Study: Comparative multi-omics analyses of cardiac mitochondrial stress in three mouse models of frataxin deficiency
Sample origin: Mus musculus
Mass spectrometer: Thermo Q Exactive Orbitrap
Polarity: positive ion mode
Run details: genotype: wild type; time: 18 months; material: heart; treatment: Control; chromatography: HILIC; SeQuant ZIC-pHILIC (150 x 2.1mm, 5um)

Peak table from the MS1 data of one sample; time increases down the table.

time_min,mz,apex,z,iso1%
12.16,309.165,2.8e4,-,-
12.16,75.055,2.4e4,-,-
12.16,519.038,2.4e4,-,-
12.16,138.022,2.3e4,-,-
12.16,158.045,2.2e4,-,-
12.18,600.050,6.1e4,-,-
12.18,622.032,5.4e4,-,-
12.18,497.056,4.8e4,-,-
12.18,88.050,2.7e4,-,-
12.18,339.070,2.6e4,-,-
12.18,466.062,2.5e4,-,-
12.18,142.050,2.2e4,-,-
12.18,132.083,2.2e4,-,-
12.20,353.061,5.6e4,-,-
12.20,987.108,4.1e4,-,-
12.22,601.116,1.4e5,1,15
12.22,234.025,1.2e5,-,-
12.22,359.006,7.8e4,-,-
12.22,250.092,5.8e4,-,-
12.22,216.014,5.4e4,-,-
12.22,347.024,5.1e4,-,-
12.22,315.158,4.8e4,-,-
12.22,331.053,4.3e4,-,-
12.22,285.121,3.8e4,-,-
12.22,97.028,3.4e4,-,-
12.22,591.036,2.6e4,-,-
12.22,519.127,2.6e4,-,-
12.24,355.011,2.2e5,1,12
12.24,423.078,1.2e5,-,-
12.24,569.055,1.1e5,-,-
12.24,661.054,6.4e4,-,-
12.24,536.078,5.0e4,-,-
12.24,327.028,3.5e4,-,-
12.24,423.182,3.4e4,-,-
12.24,383.084,3.2e4,-,-
12.26,257.089,3.6e5,1,9
12.26,639.072,3.5e5,1,18
12.26,423.130,2.3e5,1,13
12.26,342.069,1.7e5,1,11
12.26,160.060,9.0e4,-,-
12.26,132.071,7.2e4,-,-
12.26,213.040,6.4e4,-,-
12.26,159.113,4.1e4,-,-
12.26,774.053,3.4e4,-,-
12.26,194.032,3.1e4,-,-
12.26,684.118,3.0e4,-,-
12.28,205.154,2.0e5,1,11
12.28,290.020,4.0e4,-,-
12.28,195.016,3.4e4,-,-
12.28,213.015,3.2e4,-,-
12.28,164.082,2.6e4,-,-
12.30,752.071,1.5e5,1,25
12.30,506.013,1.1e5,-,-
12.30,194.048,6.1e4,-,-
12.30,732.076,6.1e4,-,-
12.30,168.069,4.3e4,-,-
12.30,296.097,2.4e4,-,-
12.30,399.346,2.3e4,-,-
12.32,639.123,2.5e5,1,25
12.32,491.032,1.7e5,1,30
12.32,510.027,1.6e5,1,23
12.32,615.154,1.3e5,-,-
12.32,389.131,1.2e5,-,-
12.32,322.073,9.0e4,-,-
12.32,213.094,8.0e4,-,-
12.32,107.007,6.4e4,-,-
12.32,97.028,5.1e4,-,-
12.32,183.061,3.4e4,-,-
12.32,173.071,2.8e4,-,-
12.32,95.004,2.2e4,-,-
12.34,262.068,8.8e4,-,-
12.34,136.056,6.7e4,-,-
12.34,338.076,4.5e4,-,-
12.36,684.254,9.0e4,1,36
12.36,208.075,3.4e4,-,-
12.36,996.083,2.6e4,-,-
12.38,160.133,4.0e5,-,-
12.38,428.012,2.8e5,-,-
12.38,877.046,2.6e5,1,27
12.38,428.066,2.5e5,1,10
12.38,343.164,2.2e5,-,-
12.38,431.044,1.2e5,-,-
12.38,268.103,1.1e5,-,-
12.38,427.997,1.0e5,-,-
12.38,672.071,7.2e4,-,-
12.38,465.992,6.7e4,-,-
12.38,668.077,6.5e4,-,-
12.38,95.006,5.4e4,-,-
12.38,427.989,5.1e4,-,-
12.38,735.118,5.0e4,-,-
12.38,626.117,4.2e4,-,-
12.38,610.183,4.2e4,-,-
12.38,177.088,4.1e4,-,-
12.38,133.083,4.0e4,-,-
12.38,613.158,3.8e4,-,-
12.38,775.098,3.7e4,-,-
12.38,616.157,3.7e4,-,-
12.38,211.096,3.4e4,-,-
12.38,443.047,3.4e4,-,-
12.38,468.016,3.2e4,-,-
12.38,207.078,2.3e4,-,-
12.41,255.064,1.1e5,-,-
12.41,335.073,8.6e4,-,-
12.41,251.185,2.7e4,-,-
12.43,304.175,5.7e4,-,-
12.43,422.036,5.6e4,-,-
12.43,382.101,5.4e4,-,-
12.43,899.027,4.4e4,-,-
12.43,405.008,4.3e4,-,-
12.43,237.054,3.1e4,-,-
12.43,155.118,2.8e4,-,-
12.43,188.055,2.5e4,-,-
12.43,119.060,2.3e4,-,-
12.43,158.117,2.3e4,-,-
12.45,625.115,1.8e5,-,-
12.45,347.149,1.6e5,-,-
12.45,874.096,8.4e4,1,33
12.45,273.147,8.1e4,-,-
12.45,386.231,4.6e4,-,-
12.45,247.080,2.5e4,-,-
12.47,242.642,3.6e5,2,28
12.47,246.109,1.1e5,-,-
12.47,472.000,1.0e5,-,-
12.47,484.275,4.7e4,-,-
12.47,130.122,3.8e4,-,-
12.47,469.049,3.5e4,-,-
12.47,300.191,2.4e4,-,-
12.49,458.181,2.5e5,1,18
12.49,267.171,9.4e4,-,-
12.49,630.070,8.7e4,-,-
12.49,281.099,3.3e4,-,-
12.49,675.048,2.7e4,-,-
12.49,181.083,2.4e4,-,-
12.51,164.056,1.8e5,-,-
12.51,266.088,7.7e4,-,-
12.51,248.090,7.3e4,-,-
12.51,136.067,5.6e4,-,-
12.51,798.064,4.0e4,-,-
12.51,157.097,3.2e4,-,-
12.51,569.976,2.7e4,-,-
12.51,148.097,2.5e4,-,-
12.53,136.056,6.3e4,-,-
12.55,268.103,3.7e5,-,-
12.55,171.076,2.9e5,-,-
12.55,664.116,2.9e5,-,-
12.55,134.045,2.8e5,-,-
12.55,553.051,2.2e5,-,-
12.55,241.154,2.1e5,-,-
12.55,176.103,2.0e5,-,-
12.55,144.102,1.9e5,-,-
12.55,166.086,1.0e5,-,-
12.55,370.052,9.5e4,-,-
12.55,76.076,9.2e4,-,-
12.55,170.092,8.8e4,-,-
12.55,115.050,8.7e4,-,-
12.55,159.076,7.0e4,-,-
12.57,138.055,2.7e5,-,-
12.57,776.082,1.7e5,1,28
12.57,697.100,7.1e4,-,-
12.57,221.077,5.0e4,-,-
12.57,547.996,4.3e4,-,-
12.57,125.090,3.8e4,-,-
12.57,263.027,3.5e4,-,-
12.57,198.168,3.4e4,-,-
12.57,178.072,2.6e4,-,-
12.57,222.112,2.6e4,-,-
12.57,150.091,2.2e4,-,-
12.59,186.076,3.7e5,1,9
12.59,371.036,3.4e5,1,9
12.59,226.038,2.0e5,-,-
12.59,191.066,1.9e5,-,-
12.59,144.065,1.1e5,-,-
12.59,248.020,7.2e4,-,-
12.59,168.065,6.6e4,-,-
12.59,447.031,6.0e4,-,-
12.59,208.027,5.8e4,-,-
12.59,97.028,5.0e4,-,-
12.59,645.959,2.7e4,-,-
12.59,94.052,2.5e4,-,-
12.59,126.091,2.4e4,-,-
12.59,198.112,2.3e4,-,-
12.61,126.055,1.2e5,-,-
12.61,487.116,1.1e5,-,-
12.61,221.110,9.4e4,-,-
12.61,229.083,6.2e4,-,-
12.61,526.013,5.1e4,-,-
12.61,239.102,4.9e4,-,-
12.61,123.044,4.6e4,-,-
12.61,745.911,4.0e4,-,-
12.61,221.149,3.8e4,-,-
12.61,195.003,3.7e4,-,-
12.61,613.158,3.3e4,-,-
12.61,444.031,3.3e4,-,-
12.61,213.015,3.1e4,-,-
12.61,271.105,3.0e4,-,-
12.61,256.165,2.9e4,-,-
12.61,119.035,2.7e4,-,-
12.61,266.160,2.7e4,-,-
12.61,631.066,2.5e4,-,-
12.61,164.008,2.5e4,-,-
12.61,113.060,2.4e4,-,-
12.61,623.990,2.4e4,-,-
12.61,215.102,2.2e4,-,-
12.63,300.084,2.1e5,-,-
12.63,112.050,1.9e5,-,-
12.63,202.107,1.0e5,-,-
12.63,346.040,9.4e4,-,-
12.63,212.105,6.6e4,-,-
12.63,212.103,6.4e4,-,-
12.63,488.003,4.0e4,-,-
12.63,136.066,3.7e4,-,-
12.63,248.077,3.5e4,-,-
12.63,666.929,3.3e4,-,-
12.63,193.133,3.2e4,-,-
12.63,767.893,3.1e4,-,-
12.63,231.026,3.1e4,-,-
12.63,300.983,3.0e4,-,-
12.63,212.080,3.0e4,-,-
12.63,425.035,2.9e4,-,-
12.63,233.059,2.6e4,-,-
12.63,224.128,2.6e4,-,-
12.63,203.006,2.2e4,-,-
12.63,308.109,2.1e4,-,-
12.65,433.886,2.5e5,-,-
12.65,239.139,2.3e5,1,16
12.65,116.011,1.5e5,-,-
12.65,414.883,8.5e4,-,-
12.65,400.900,6.9e4,-,-
12.65,357.933,6.5e4,-,-
12.65,688.065,6.2e4,-,-
12.65,567.969,3.9e4,-,-
12.65,710.048,3.6e4,-,-
12.65,120.966,3.5e4,-,-
12.65,228.123,3.3e4,-,-
12.65,424.101,3.2e4,-,-
12.65,514.836,2.4e4,-,-
12.65,248.052,2.4e4,-,-
12.65,665.946,2.3e4,-,-
12.67,438.842,3.3e5,-,-
12.67,336.893,2.2e5,-,-
12.67,140.011,1.9e5,-,-
12.67,98.984,1.3e5,-,-
12.67,180.086,7.9e4,-,-
12.67,353.920,7.9e4,-,-
12.67,480.936,5.8e4,-,-
12.67,497.962,3.8e4,-,-
12.67,540.833,3.6e4,-,-
12.67,584.089,3.0e4,-,-
12.67,531.864,2.5e4,-,-
12.67,333.086,2.5e4,-,-
12.69,146.027,1.2e5,-,-
12.69,196.961,7.6e4,-,-
12.69,166.050,7.4e4,-,-
12.69,145.049,6.9e4,-,-
12.69,195.123,5.8e4,-,-
12.69,218.943,4.4e4,-,-
12.69,284.694,3.0e4,-,-
12.72,146.980,1.8e5,-,-
12.72,262.139,1.4e5,-,-
12.72,136.057,3.3e4,-,-
12.72,193.002,2.5e4,-,-
12.72,392.914,2.4e4,-,-
12.72,359.013,2.4e4,-,-
12.74,260.053,1.6e5,-,-
12.74,263.052,1.1e5,-,-
12.74,242.042,6.0e4,-,-
12.74,600.894,3.0e4,-,-
12.74,498.808,2.2e4,-,-
12.76,207.005,2.2e5,-,-
12.76,225.016,1.4e5,-,-
12.76,460.823,8.9e4,-,-
12.76,298.992,5.7e4,-,-
12.76,224.031,4.7e4,-,-
12.76,320.019,3.7e4,-,-
12.76,404.941,3.6e4,-,-
12.76,578.774,3.4e4,-,-
12.76,324.975,2.9e4,-,-
12.76,285.034,2.8e4,-,-
12.76,654.769,2.4e4,-,-
12.78,291.129,3.0e5,1,10
12.78,305.000,7.1e4,-,-
12.78,206.066,6.2e4,-,-
12.78,382.959,5.2e4,-,-
12.78,290.145,4.6e4,-,-
12.78,502.918,4.2e4,-,-
12.78,543.048,4.2e4,-,-
12.78,399.986,3.8e4,-,-
12.80,269.116,3.6e4,-,-
12.80,454.815,2.3e4,-,-
12.82,416.872,1.1e5,-,-
12.82,366.080,3.9e4,-,-
12.82,127.039,3.8e4,-,-
12.86,301.152,2.2e5,1,11
12.86,276.107,1.3e5,-,-
12.86,151.625,6.7e4,-,-
12.86,521.066,6.4e4,-,-
12.86,266.042,2.9e4,-,-
12.86,263.087,2.6e4,-,-
12.86,229.058,2.4e4,-,-
12.91,631.148,9.8e4,1,24
12.91,402.977,9.4e4,-,-
12.93,243.074,1.5e5,-,-
12.93,716.179,1.3e5,1,27
12.93,358.593,4.3e4,-,-
12.93,313.029,3.3e4,-,-
12.93,484.604,3.0e4,-,-
12.93,237.016,2.3e4,-,-
12.95,273.036,4.5e4,-,-
12.95,219.005,3.7e4,-,-
12.95,289.114,2.5e4,-,-
12.95,265.055,2.3e4,-,-
13.02,240.925,1.4e5,-,-
13.02,338.901,4.4e4,-,-
13.02,169.986,3.1e4,-,-
13.02,436.865,3.0e4,-,-
13.02,102.128,2.6e4,-,-
13.02,132.085,2.5e4,-,-
13.02,379.915,2.2e4,-,-
13.04,358.875,1.3e5,-,-
13.04,100.039,3.8e4,-,-
13.04,199.108,3.1e4,-,-
13.06,427.095,6.7e4,-,-
13.06,360.883,4.2e4,-,-
13.06,305.080,3.1e4,-,-
13.06,278.909,2.7e4,-,-
13.06,380.112,2.4e4,-,-
13.08,394.091,2.9e4,-,-
13.12,142.948,2.9e5,-,-
13.12,330.072,8.7e4,-,-
13.12,164.930,5.2e4,-,-
13.12,460.837,4.1e4,-,-
13.12,500.817,2.8e4,-,-
13.15,262.906,1.4e5,-,-
13.15,183.974,9.9e4,-,-
13.15,380.857,9.9e4,-,-
13.15,438.855,4.6e4,-,-
13.15,382.865,2.6e4,-,-
13.15,354.035,2.4e4,-,-
13.15,278.880,2.3e4,-,-
13.17,158.922,3.9e4,-,-
13.17,478.835,3.8e4,-,-
13.19,688.137,7.7e4,1,27
13.19,188.115,5.8e4,-,-
13.19,198.027,3.3e4,-,-
13.19,360.140,3.2e4,-,-
13.19,261.121,2.6e4,-,-
13.19,142.050,2.6e4,-,-
13.21,234.077,3.3e5,1,8
13.21,159.076,3.6e4,-,-
13.21,375.223,3.2e4,-,-
13.23,205.082,4.0e4,-,-
13.23,300.891,2.6e4,-,-
13.23,393.297,2.2e4,-,-
13.25,255.097,2.7e5,-,-
13.25,178.992,5.9e4,-,-
13.25,408.106,2.5e4,-,-
13.27,386.047,3.2e5,1,12
13.27,506.005,4.4e4,-,-
13.27,209.128,4.0e4,-,-
13.27,250.051,3.1e4,-,-
13.29,305.000,5.0e4,-,-
13.32,402.977,4.8e4,-,-
13.32,646.076,4.8e4,-,-
13.32,256.100,3.6e4,-,-
13.32,727.122,2.8e4,-,-
13.34,366.096,1.2e5,-,-
13.34,624.094,8.7e4,-,-
13.34,589.044,6.1e4,-,-
13.34,298.992,2.7e4,-,-
13.34,155.118,2.6e4,-,-
13.36,152.056,3.1e5,1,7
13.36,369.249,2.2e5,1,17
13.36,871.060,9.5e4,1,23
13.36,185.128,8.5e4,-,-
13.36,212.104,6.9e4,-,-
13.36,543.048,5.4e4,-,-
13.36,400.244,4.5e4,-,-
13.36,212.109,3.6e4,-,-
13.36,893.041,3.0e4,-,-
13.38,521.066,1.4e5,1,16
13.38,214.099,1.2e5,1,17
13.38,266.042,7.9e4,-,-
13.38,260.053,6.6e4,-,-
13.38,559.158,5.9e4,-,-
13.38,302.063,4.2e4,-,-
13.38,298.187,3.7e4,-,-
13.38,228.170,3.3e4,-,-
13.38,665.038,3.1e4,-,-
13.38,196.080,3.0e4,-,-
13.38,189.149,2.4e4,-,-
13.38,242.042,2.4e4,-,-
13.40,584.088,4.2e5,1,16
13.40,207.005,1.8e5,-,-
13.40,140.011,1.4e5,-,-
13.40,284.052,1.1e5,-,-
13.40,98.984,1.0e5,-,-
13.40,212.105,9.3e4,-,-
13.40,183.061,5.9e4,-,-
13.40,215.094,5.6e4,-,-
13.40,383.217,4.6e4,-,-
